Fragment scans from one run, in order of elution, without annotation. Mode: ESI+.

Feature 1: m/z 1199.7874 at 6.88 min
1199.7715  6904
1019.0071  1726
893.0967  1770
686.4644  1814
685.4350  3982
669.4012  2035
612.8860  1947
607.6938  1681
579.6947  1637
540.3952  2434
539.3795  1726
538.3991  4690
537.3898  10000
492.1689  2124
482.2887  1593
480.7470  1681
445.1123  1770
436.1176  2434
425.1194  1858
373.2416  2434
327.1782  1814
136.0721  1637

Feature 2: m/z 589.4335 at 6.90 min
589.4266  10000
587.3960  751
578.6558  830
552.4172  712
549.4087  1028
545.3741  1008
416.7325  1028
406.0512  1008
393.2041  731
365.3096  731
347.9277  751
343.0925  929
327.8268  771
312.1908  712
303.1457  790
302.1139  830
289.1517  751
244.8406  771
231.1630  830
158.9668  771
138.0574  948
123.1161  889

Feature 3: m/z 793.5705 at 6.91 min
793.5643  10000
790.3953  574
784.4975  616
780.5557  645
779.7051  602
686.3151  588
628.0068  546
605.8510  672
541.4464  560
539.3948  994
538.3950  952
537.3916  3347
535.7466  588
526.1891  630
511.3478  574
500.9952  546
489.2814  645
410.7209  574
369.1924  574
337.9068  546
295.1697  630
231.1781  658

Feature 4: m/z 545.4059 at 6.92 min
545.3983  10000
507.3769  433
481.2580  421
478.9467  492
442.2325  550
427.2974  468
416.4969  550
408.1836  433
362.7994  421
321.1476  492
261.2543  433
228.9321  445
227.1198  562
217.1387  421
207.9871  480
199.1055  539
193.0220  433
180.9426  527
157.0778  515
135.1173  515
124.1208  410
120.9921  586

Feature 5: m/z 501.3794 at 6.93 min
501.3722  10000
499.3482  602
498.3703  771
461.6652  602
443.8076  555
430.3018  648
415.1940  864
407.2472  555
405.0371  679
397.2679  725
393.3898  571
372.8074  555
307.1438  602
305.1563  1250
246.8596  525
245.0150  587
226.9549  633
217.1563  587
204.1729  555
173.1335  617
108.0888  911
82.8949  648

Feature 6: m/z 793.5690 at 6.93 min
793.5693  10000
780.2553  1936
734.3621  1290
717.4282  1470
717.3375  1326
701.4401  1398
617.0867  1470
611.9604  1470
539.3878  1936
538.4055  2258
537.3933  5625
519.2315  1505
508.4444  1433
487.1837  1577
470.3914  1362
449.1444  1542
369.7624  1433
333.0837  1470
322.0935  1326
150.9769  1649
136.1000  1398
118.0978  1398

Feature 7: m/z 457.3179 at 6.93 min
455.3450  10000
440.4430  6062
439.2325  7277
432.8405  5606
402.4177  6515
368.3362  6515
354.2225  6818
333.9925  6062
329.1109  6062
311.2876  5303
275.0493  5000
261.1257  5606
255.0475  6062
231.2113  5456
197.1361  4850
174.0907  7277
172.0171  6212
163.1495  5456
149.1313  6971
141.9976  6971
125.9524  7277
109.1009  6818

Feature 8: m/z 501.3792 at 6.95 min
501.3741  10000
499.4101  600
498.7882  687
460.6695  463
456.3651  525
441.7306  537
427.3510  438
415.8514  450
407.1911  487
354.3163  450
329.1110  625
305.1505  537
281.0897  575
252.1412  450
250.1446  562
206.1257  650
203.2015  438
195.1182  525
184.8871  550
176.7982  425
167.0134  463
74.9926  487

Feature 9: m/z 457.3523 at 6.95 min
457.3493  10000
439.3703  830
365.8159  1093
347.1968  688
342.2746  688
331.2194  709
321.1156  668
313.1868  769
285.2560  870
277.1372  648
262.1334  911
261.1322  870
258.1625  627
256.1995  972
255.0698  952
244.1466  1093
232.0293  810
207.1012  648
158.0221  911
151.0968  911
148.0420  952
123.1095  789

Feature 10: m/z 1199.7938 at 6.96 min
1197.7739  2446
1197.7260  3137
1090.6658  2500
944.0160  2074
922.5348  1968
858.4778  1862
843.4290  3511
707.6424  2128
685.4717  2021
630.0685  1915
564.2396  2288
539.4114  2074
538.3971  8511
537.3954  10000
534.6048  2500
435.1834  1862
421.1036  2446
405.1254  1915
348.8826  2340
345.8853  2234
324.9288  2021
221.1842  2925

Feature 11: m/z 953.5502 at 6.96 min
898.5602  4624
732.4328  7529
731.3958  4409
683.4297  4731
677.3659  4517
676.3466  5698
675.3318  6450
619.2903  7529
590.1164  4194
564.2370  6235
563.2158  6880
430.3227  4731
378.9738  5269
338.0971  4839
233.0885  5591
205.1298  4517
163.1153  10000
161.9822  4731
159.0822  4624
149.0610  5161
129.9870  4302
108.0557  4624

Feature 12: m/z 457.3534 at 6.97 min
455.4219  10000
379.2569  4511
372.0358  4634
349.7160  4511
343.3324  6828
335.1614  5366
318.9084  5244
308.7752  4389
306.0986  5366
271.7586  5122
261.1274  4878
256.7256  5489
249.2485  5244
234.9490  4389
225.0551  6344
186.0816  5000
175.1139  5366
173.1258  4389
158.1849  5244
153.0383  6706
127.0359  4878
123.1138  6950

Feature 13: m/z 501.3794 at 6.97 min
501.3759  10000
499.3131  1893
485.3803  1317
482.4787  1276
415.1823  1605
414.0880  2881
407.2677  1235
400.3088  1357
400.0978  1729
354.1517  1810
303.1147  1193
276.2094  1399
247.0757  1522
233.1464  2017
229.1823  1605
225.1328  1522
223.1274  1852
220.9447  1317
186.1304  1687
184.9809  1770
106.0723  1440
95.0824  1687

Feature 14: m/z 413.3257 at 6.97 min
410.3841  6553
400.4841  6207
383.3649  5173
379.2918  5346
357.1281  9654
341.1784  7066
324.1653  5000
319.1964  8963
296.1941  8795
291.8828  5516
287.1991  8450
258.1530  6207
252.1477  4827
217.1947  5516
200.1349  6899
193.0803  5346
190.1132  6553
188.1207  10000
143.9898  6380
121.0403  7239
120.9637  8277
71.0925  6899

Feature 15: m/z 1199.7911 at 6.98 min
1199.7733  8154
1197.7411  3872
1022.5062  2443
913.1290  2120
897.6064  2903
787.3885  2305
699.5549  1936
685.4428  3916
681.3764  1981
565.2242  2028
556.6780  1936
548.7936  2028
538.3915  1890
537.3928  10000
496.4842  1936
444.7940  2074
400.0102  2120
324.2047  2258
226.9521  2534
158.0197  2534
124.0367  2396
115.0530  2673

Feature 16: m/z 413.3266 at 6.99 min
413.3252  10000
411.1002  1160
397.4149  1130
378.6949  1102
364.0213  1218
288.0833  1188
263.1010  1305
259.2413  1392
248.9625  1160
231.9808  1508
188.1260  1014
186.1276  1449
168.0851  1014
167.0842  1276
152.0647  1362
135.1197  1044
133.0753  1421
121.1038  1218
105.0705  1362
68.0808  1188
68.0628  1305
50.9867  1218

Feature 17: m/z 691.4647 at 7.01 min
691.4617  10000
683.8199  1818
607.6209  2164
568.5031  1559
496.3198  1732
469.3993  1602
459.3334  1948
444.4202  1904
400.0060  1559
391.2887  2164
388.3925  1602
368.1798  1646
363.1484  2338
347.7793  1559
336.8796  1515
310.1090  1732
301.1288  1559
278.0480  1775
227.1829  1688
193.1189  2424
183.1150  2164
168.9171  1688

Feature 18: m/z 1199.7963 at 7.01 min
1197.7642  1473
1193.8057  1821
1076.4033  1395
927.7895  1512
921.5678  1395
897.6238  1318
693.0265  1434
686.4244  3256
685.4431  4031
620.2899  1318
620.0867  1512
605.0969  1395
596.6907  1666
573.7590  1628
538.3903  1899
537.3890  10000
532.7289  1395
397.1689  1783
362.9437  1744
329.2266  1395
259.1740  1978
220.1792  1318

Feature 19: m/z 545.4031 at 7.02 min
545.4022  10000
543.3654  1190
498.5925  1190
465.3417  1517
365.8348  1517
349.3101  1190
322.2328  1370
312.7642  1488
298.9224  1339
255.8969  1250
248.8180  1608
235.2173  1220
232.2203  1310
219.1637  1399
213.1597  1370
211.1189  1279
192.1906  1488
159.0772  1279
142.1613  1904
139.1142  1517
133.0569  1339
132.9169  1875

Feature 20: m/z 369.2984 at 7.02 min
369.2997  10000
335.1502  2910
328.1260  4727
325.1153  3181
324.0611  3545
313.3242  3364
313.2819  4727
312.3179  3999
279.3505  4182
279.2141  5093
257.2646  3091
248.1434  3455
242.1696  2546
238.2582  5635
231.2356  4546
225.1594  2273
224.0647  4182
197.0915  3364
178.0866  3909
175.1401  3000
130.9350  2910
130.1572  4092

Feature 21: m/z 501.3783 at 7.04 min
501.3772  10000
482.9319  508
443.4096  549
425.3784  494
420.1403  631
395.3029  453
387.2441  508
381.1622  494
378.7143  562
313.1340  466
306.1576  521
300.8077  535
283.7823  508
216.1252  604
213.1685  521
184.8915  809
157.0978  521
141.8814  768
140.9772  714
131.0876  549
116.9801  549
98.0651  645

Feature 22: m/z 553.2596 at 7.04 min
551.4728  6293
550.6319  7081
526.0751  4945
509.8728  4945
483.2994  5168
467.2457  5168
419.1822  10000
410.1564  4495
379.2528  4608
365.3326  5619
326.0635  5956
304.8739  4495
288.1678  5168
284.1009  5510
265.8652  6407
243.0966  5396
224.1691  4608
216.0345  5619
203.0710  5168
187.0737  5282
119.9588  5059
57.9670  5168

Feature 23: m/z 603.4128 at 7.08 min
601.4112  10000
589.4737  8002
561.4333  8600
559.3718  9001
545.3810  8402
538.3839  5801
517.3831  6400
512.2982  7601
449.3082  7003
444.1938  5801
421.0262  6602
380.1411  9402
357.8392  5999
347.2192  5801
292.8901  5999
265.9237  9001
247.1382  8402
233.1524  7399
216.1373  8402
208.0734  6800
175.0349  8200
129.9893  6800

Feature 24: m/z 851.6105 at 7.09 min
851.6082  10000
845.2917  457
835.0575  580
807.9964  837
799.2109  580
676.9985  480
676.0184  636
675.9693  457
551.3422  446
519.2955  480
500.8486  469
423.1607  513
373.2768  446
366.2920  469
309.1145  536
298.1626  648
273.1680  457
255.1558  435
227.9456  513
173.1599  580
157.1228  480
101.0639  726

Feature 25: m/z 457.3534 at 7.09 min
457.3503  10000
455.3752  2373
455.3455  4351
440.1844  1921
398.1454  2542
341.3291  1978
291.2812  2429
283.1491  1752
250.1511  2485
247.9806  2769
242.0862  2598
223.1512  3389
209.7823  1864
190.0034  2542
184.0671  3220
179.8547  2034
177.1634  2598
148.8181  2373
147.1185  2542
137.0934  2090
128.9612  2598
123.1140  1921

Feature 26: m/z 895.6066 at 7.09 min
895.6025  10000
891.5286  2651
753.4980  2651
753.4598  3674
667.3441  3071
620.2846  2891
619.2836  2350
603.4680  2651
564.2291  2229
563.2266  6387
540.4099  2710
537.3928  2710
519.3544  2590
427.2278  2891
386.1876  2289
378.2963  2952
357.7753  2410
336.7008  2529
231.1692  2651
205.1240  3132
161.1323  2410
160.0830  2651

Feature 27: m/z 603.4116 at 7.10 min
603.4108  10000
601.5871  4480
563.4512  3230
563.3708  3542
539.1568  3958
538.4084  3750
537.3950  3645
497.4425  5625
494.3489  4167
451.2943  4270
399.2224  3125
360.9748  3333
324.8644  3438
309.1845  5312
256.9265  4167
252.8244  3125
250.1794  4792
205.1326  5312
170.9825  3125
143.0693  4583
135.0064  4375
129.9871  3750

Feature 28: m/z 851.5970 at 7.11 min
851.5863  10000
809.9597  395
807.9938  1462
663.2422  395
656.6261  414
629.4395  587
537.4108  558
533.4413  385
524.9620  395
504.6865  404
447.7201  433
406.8379  404
340.3957  395
340.2452  385
329.9602  414
297.2422  414
293.8037  404
284.2586  375
269.2576  481
260.1266  433
200.8733  366
116.0328  395

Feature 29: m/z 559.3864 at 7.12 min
559.3793  10000
557.4766  1489
557.4153  971
556.5088  1230
540.5070  971
538.5283  939
533.3402  1262
519.3543  2427
513.3574  939
505.2008  1133
497.3669  1165
383.2323  1521
377.2015  1877
368.2372  1003
355.2424  1036
351.7921  971
349.2210  1133
323.2091  971
311.2983  1133
161.1348  1262
158.0923  1068
156.9507  1068

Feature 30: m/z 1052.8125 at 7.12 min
1049.6943  1396
930.4409  969
686.4510  1083
648.6890  1396
589.5897  969
563.7676  1311
554.2621  969
540.4033  997
540.3265  1111
539.3973  1339
539.3809  1909
538.3931  7095
537.3931  10000
536.2722  1339
528.6988  1196
480.1151  1054
405.9632  1339
359.8752  997
311.0807  1254
266.9568  1453
209.9869  1225
184.8969  1396

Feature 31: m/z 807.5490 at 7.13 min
807.5391  10000
786.3884  377
786.2489  396
752.2305  387
739.4788  426
685.4342  406
552.3049  396
551.3138  416
538.3923  387
479.2997  496
460.8702  416
413.3064  416
404.2885  367
385.7337  387
359.0373  406
332.1219  377
278.8018  367
274.2115  555
186.9050  406
150.0759  446
139.0789  545
124.0742  406

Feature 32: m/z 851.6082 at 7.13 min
851.5985  10000
848.7202  1180
808.0798  1405
807.9977  3652
752.0341  1265
716.8154  1545
656.0089  1096
582.3002  1208
552.2816  1658
549.6793  1011
543.9374  1152
457.2838  1096
417.9890  1124
337.3838  1377
323.1875  1124
315.9366  1011
307.1299  1068
291.8894  1265
290.2412  1068
288.9250  1208
228.1468  1068
141.9288  1011

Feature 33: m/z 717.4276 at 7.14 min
715.4731  2925
714.7972  2106
714.4833  2749
569.3641  2690
547.6979  2339
500.3094  2632
498.2664  3801
497.3578  1930
497.2741  10000
475.3253  2106
442.2033  2106
441.2036  4443
431.3636  2456
419.2432  2397
391.0210  2047
289.1991  1930
252.8717  1989
218.1900  2573
159.0584  1930
147.0001  2047
137.0980  3042
97.0664  2222

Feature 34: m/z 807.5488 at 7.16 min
807.5449  10000
765.2896  1036
711.4648  907
705.4891  1010
573.1060  1062
569.3670  1218
538.3868  1062
479.8446  1062
471.3417  958
399.9343  907
362.9095  1036
359.0826  1088
357.8730  984
326.1210  933
324.1077  958
301.1461  1088
291.2369  958
266.1541  1243
228.1469  1036
226.9489  1632
125.1117  1062
107.9709  984

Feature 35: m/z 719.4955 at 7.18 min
719.4904  10000
697.6246  434
575.2766  385
529.2668  360
498.2921  704
497.2674  1097
468.3870  344
441.2626  369
414.2624  385
409.1860  557
399.2067  524
395.7704  418
393.1851  352
340.1500  344
332.1477  418
315.6611  369
310.1198  369
267.0318  410
241.9903  483
221.1489  459
151.1116  369
138.0132  352

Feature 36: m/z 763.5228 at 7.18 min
763.5125  10000
761.5015  1022
759.7285  1047
692.4980  1072
686.4254  1547
648.9785  1396
637.4395  972
546.5394  997
537.4072  972
510.2688  948
507.2745  873
483.3900  948
477.7155  948
440.3308  1022
417.1354  972
387.2758  873
380.9023  898
372.0436  1346
269.8721  1122
250.2016  898
176.1083  1296
133.0847  923

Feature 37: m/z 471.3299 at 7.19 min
471.3332  10000
469.4076  1532
469.3092  1532
453.3136  1802
451.3537  1711
384.3672  1532
343.6978  2072
298.1628  2388
240.1763  1711
230.0057  2072
213.1629  1711
203.1733  2028
197.9756  2388
197.1196  2297
188.1153  1982
172.1243  2297
155.1061  2162
138.1348  1442
129.9861  2162
111.1164  2522
107.0815  1711
95.0844  4504

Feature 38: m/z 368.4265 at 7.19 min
368.4232  10000
366.3251  2761
334.2803  2537
294.1178  3806
267.0004  2164
264.1030  2612
250.1165  2986
249.2234  2239
229.1402  2537
219.0790  2686
213.1687  2537
213.1019  2090
187.1420  2537
185.1218  2015
184.8944  2090
178.0125  2986
175.1429  2462
156.9882  3730
149.1364  4851
137.0212  2239
136.1443  3284
133.0961  3208

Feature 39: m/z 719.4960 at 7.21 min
719.4908  10000
717.9268  434
717.4554  517
717.4016  579
699.3817  445
638.5055  445
599.6706  497
576.3080  424
568.4279  445
498.2819  631
497.2806  2192
471.7659  403
460.3797  527
432.0425  445
385.2458  558
315.2370  434
266.7815  579
241.1026  527
239.2273  424
231.1996  465
215.1494  579
137.0935  548

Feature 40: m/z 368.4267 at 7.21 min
368.4225  10000
350.1370  1744
328.2455  2340
324.6782  1489
319.1006  1149
313.2894  1404
294.2374  1149
283.0221  1404
268.9706  3403
266.9896  1234
266.1577  1617
260.9460  1191
254.2476  1660
249.9278  1532
233.1172  1915
232.0933  1320
217.2652  1532
204.1846  2128
197.0974  1489
120.0811  2595

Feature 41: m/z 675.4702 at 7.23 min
675.4627  10000
673.4869  360
672.4182  389
665.7666  447
657.4834  274
626.3475  295
603.6587  418
603.5707  339
539.3278  274
537.3907  360
529.4589  281
462.4828  310
439.0911  295
435.4328  267
423.3409  288
405.8350  310
325.0331  288
284.8261  288
269.1499  267
240.1669  288
179.1508  447
133.0823  288

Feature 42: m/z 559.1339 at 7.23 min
557.5471  7777
557.4684  7959
534.3245  7589
531.8843  7959
521.3776  8334
513.4161  9073
500.3321  7220
497.3405  7589
497.2384  9443
456.0423  7220
358.0577  7589
355.0737  7589
347.2082  7408
340.0581  6850
302.1591  7038
236.1128  8886
233.1221  7777
227.0390  7220
224.0977  7959
185.0838  10000
156.9482  7408
108.0889  9255

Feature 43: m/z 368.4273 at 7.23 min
365.9303  8720
348.3253  2126
339.2548  2766
338.1852  5958
304.3044  8935
296.7450  5743
293.7969  5318
289.9174  2766
256.2124  7659
240.9387  6383
239.1717  6383
220.9802  6383
219.1025  10000
204.1787  7659
184.8835  8720
184.1130  3829
177.0816  9571
159.1074  4893
151.1703  8084
64.9482  8084

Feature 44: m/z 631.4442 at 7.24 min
631.4380  10000
629.4546  525
628.9055  369
610.8783  593
594.4519  496
593.4624  369
585.3929  573
560.1219  408
558.4780  525
490.6917  544
376.2088  399
360.2870  554
353.7398  447
316.8112  389
314.1317  496
289.0640  428
230.1022  457
220.8352  359
185.1136  486
161.0919  525
136.0375  476
117.0857  457

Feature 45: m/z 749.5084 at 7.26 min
747.5170  10000
746.7010  6190
709.3969  8571
707.4631  6033
700.1449  5714
693.3573  6828
630.7039  6985
622.5927  6352
561.3840  6033
545.3210  6828
545.2745  9846
485.4024  6033
435.2378  5875
435.1922  6667
316.1245  5714
284.8094  6033
218.0786  5875
216.1108  6509
188.1835  6033
184.8908  7304
184.0024  5557
111.0304  9370

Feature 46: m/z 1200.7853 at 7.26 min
1200.7837  10000
1197.7601  2798
980.4973  2487
906.9331  2124
901.6364  2539
885.4362  2177
691.8331  2280
628.9057  2487
538.4291  4041
538.3925  2124
537.3984  7202
490.1497  2590
437.1916  2124
398.7098  2177
365.9723  2332
318.0276  2280
294.8727  2539
284.8497  2435
274.7361  2435
270.1861  2332
175.0323  2642
65.8851  2280

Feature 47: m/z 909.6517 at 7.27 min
909.6545  10000
700.3872  1443
686.2742  1186
660.2526  1506
599.9239  1315
594.4279  1410
564.0374  1154
543.2501  1346
537.4162  1666
527.1581  1186
479.3639  1250
421.9254  1089
386.0587  1250
368.7456  1058
346.7820  1699
313.2682  1378
311.2810  1250
251.1911  1956
250.1833  1218
250.1661  1282
243.1372  1666
132.9033  1154

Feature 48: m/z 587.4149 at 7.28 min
587.4138  10000
585.3884  511
584.8893  1165
584.3620  851
578.0870  615
568.3803  524
460.3198  550
448.2723  733
407.3161  497
402.1190  536
359.1849  589
349.2027  536
328.2851  536
323.1951  602
291.2339  654
268.1388  576
229.0770  497
220.1852  497
155.0665  524
150.0956  524
128.1106  615
96.0846  916

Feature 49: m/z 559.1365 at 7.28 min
557.4460  5467
537.3609  6402
518.3528  5153
487.2854  6092
486.2886  5467
461.4350  6716
445.2099  6249
416.2213  10000
357.1358  5153
301.0463  5467
296.9029  5310
288.9221  6092
280.9398  7655
270.2876  7808
232.1144  8743
185.8835  6092
181.1491  6874
169.0388  9529
146.9062  6716
142.9385  8123
133.0870  5935
63.0488  7655

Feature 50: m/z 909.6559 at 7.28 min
909.6459  10000
869.8116  415
825.0062  415
819.4930  493
809.5809  454
770.0164  395
687.6567  543
686.4307  385
682.6502  434
673.7766  356
580.3383  356
538.4087  365
537.3889  533
519.3121  415
468.3138  415
454.8702  365
283.2598  731
259.7899  415
250.1827  484
248.1814  365
158.9670  434
147.1186  405

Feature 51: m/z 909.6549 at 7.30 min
909.6472  10000
907.2139  356
882.1100  295
849.8107  295
836.1616  333
724.4496  303
688.4285  288
616.7804  333
544.7628  288
517.4735  378
508.7543  280
389.3502  333
312.1521  378
310.7998  288
299.2529  288
277.7958  288
251.1246  280
184.8915  371
173.1152  394
166.1580  356
90.9764  280
70.0441  356

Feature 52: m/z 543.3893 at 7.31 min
543.3828  10000
541.8499  1487
541.3519  1425
540.8546  1519
540.3532  2057
523.4079  1646
522.2383  1361
521.2473  1962
503.3145  1836
464.1918  1393
401.3127  1741
391.2690  1393
333.8616  1393
250.1761  1456
249.9558  1393
241.1301  1361
234.0771  1393
227.0089  1361
201.0679  1646
169.1007  1646
124.0853  1425
123.0455  1836

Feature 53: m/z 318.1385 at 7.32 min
209.8916  880
202.0794  880
178.1218  1644
161.0960  3538
160.1105  880
148.1098  994
144.0899  994
143.0167  2600
142.0271  1243
141.0196  10000
140.9677  937
137.0956  994
133.0999  994
132.0899  956
123.0803  1052
119.0840  918
116.0056  2084
115.0130  1587
114.0095  3767
108.0867  994
106.0681  918
95.0299  956

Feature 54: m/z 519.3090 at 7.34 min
519.3066  10000
517.3569  2020
516.3928  2891
479.3240  1151
464.2450  1458
460.3789  1100
408.2198  1100
384.9054  1329
319.1853  1151
301.1881  1049
299.1530  1023
299.0600  1329
295.2312  997
293.1556  1227
267.0477  1177
262.8717  1023
247.9647  1023
244.1364  1329
243.1342  3760
242.1912  1305
219.1347  1049
119.0840  1100

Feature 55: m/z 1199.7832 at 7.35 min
1199.7739  10000
1197.7528  3438
1196.7455  294
1195.7191  349
923.5997  217
922.6249  317
922.5625  197
921.5926  372
900.6108  204
900.5771  236
899.5954  291
898.5920  210
897.5805  204
897.5581  236
845.5346  262
685.4331  272
599.5530  210
538.4001  239
537.3882  1148
259.1699  443
220.1673  249
219.1749  1200

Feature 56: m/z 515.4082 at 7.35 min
513.3957  7550
513.2401  4386
478.7119  6225
477.3503  5611
458.2392  4796
275.2542  4489
257.2484  6325
252.1792  4386
207.1414  4286
202.1889  4897
179.1774  4593
149.0998  5000
143.0128  10000
136.1303  4693
128.9589  4386
122.9926  5814
121.1060  5100
117.0835  5000
103.0787  4286
97.0997  10000
89.0072  5204
65.8851  5000

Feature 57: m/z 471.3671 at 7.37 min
471.3617  9824
469.3754  1190
422.3793  1278
363.1904  1718
362.1869  9824
314.9931  1190
310.9756  1013
307.1408  1608
306.3460  969
306.1238  5615
305.0098  1256
291.9510  1013
291.7809  991
259.1711  1079
250.0639  10000
227.1891  969
210.9052  1101
192.0639  1013
189.9953  1146
168.1369  1278
152.1459  1035
95.0534  1168

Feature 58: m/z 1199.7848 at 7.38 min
1199.7977  10000
1197.7526  5435
1086.0903  3333
922.6203  3479
899.4205  2898
663.4682  2681
538.4317  3840
538.3838  4565
537.3830  5146
496.2715  3115
469.0419  2827
423.1896  2754
359.0528  2681
317.0452  4204
301.2017  2898
292.8631  2827
287.1486  3188
226.9672  3406
220.1792  2681
219.1826  3767
178.1851  3479
154.1582  3550

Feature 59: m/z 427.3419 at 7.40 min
425.2147  5966
424.3901  7258
407.7701  6288
385.1676  5807
371.3299  7580
350.2486  7905
323.2595  5966
301.2880  5807
268.2007  5807
254.1935  6614
245.2085  5807
229.1131  5644
210.0823  5485
204.1447  6288
202.1618  7580
190.1517  7258
185.8944  7095
172.9950  6773
162.8956  10000
158.0874  7258
150.8109  6451
126.0486  8549

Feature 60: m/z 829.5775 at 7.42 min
829.5782  2142
773.4957  3528
757.4886  4241
756.5073  10000
755.4983  7007
754.5941  2411
739.4308  2098
729.5074  1875
726.5310  3035
726.4887  2903
717.4415  3928
716.4293  3528
713.4948  1920
701.2458  2455
688.4661  1920
611.2622  1920
541.4516  2188
496.9589  2098
346.1003  2411
344.1591  1875
261.1389  2098
158.1249  1964

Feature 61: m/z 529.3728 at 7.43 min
529.3701  10000
527.4213  4351
527.3133  1793
526.3677  1704
525.8290  1704
455.3328  1749
443.3135  1838
415.2026  1838
392.4079  1884
371.2416  2242
356.1584  1704
252.1161  1793
242.8393  1749
230.1989  1973
219.1770  1749
213.1599  2734
211.1307  1929
184.8916  1838
179.8121  2108
158.0923  1973
134.0991  1704
128.1263  3093

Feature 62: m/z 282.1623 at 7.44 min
238.9962  1198
227.1004  1589
226.0969  10000
198.0988  1247
183.0682  2935
180.1004  1345
176.1029  1223
171.8632  1272
154.0654  1272
135.1197  2886
135.0782  1907
133.0729  1296
126.9709  1223
120.0845  1272
120.0568  2029
108.0578  2004
107.0473  1931
106.0515  1296
105.0726  2128
105.0481  1370
76.1102  1614
56.9907  1321

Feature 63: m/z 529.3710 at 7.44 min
529.3697  10000
527.4685  3547
527.4136  2020
526.4031  1921
421.2437  2266
385.2650  1871
375.1363  2069
345.2638  2217
344.1848  1921
319.2780  2020
317.0982  2069
309.3770  2610
309.1740  2020
250.1825  2168
219.2115  2069
202.1333  2413
194.1575  2020
184.8918  1970
175.1376  2266
143.0146  2069
133.0984  2463
131.0900  2118

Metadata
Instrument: maXis
Preparation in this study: Stock compounds (10 mM DMSO) pooled per row into methanol, diluted to 10 µM; Kinetex C18 column, 7 min water-acetonitrile gradient with 0.1% formic acid; Bruker maXis qTOF, positive ESI, data-dependent MS/MS.
Sample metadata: extract: methanol; run type: standard; dose: 10 µM
Study: NIH Pharmacologically Active Library
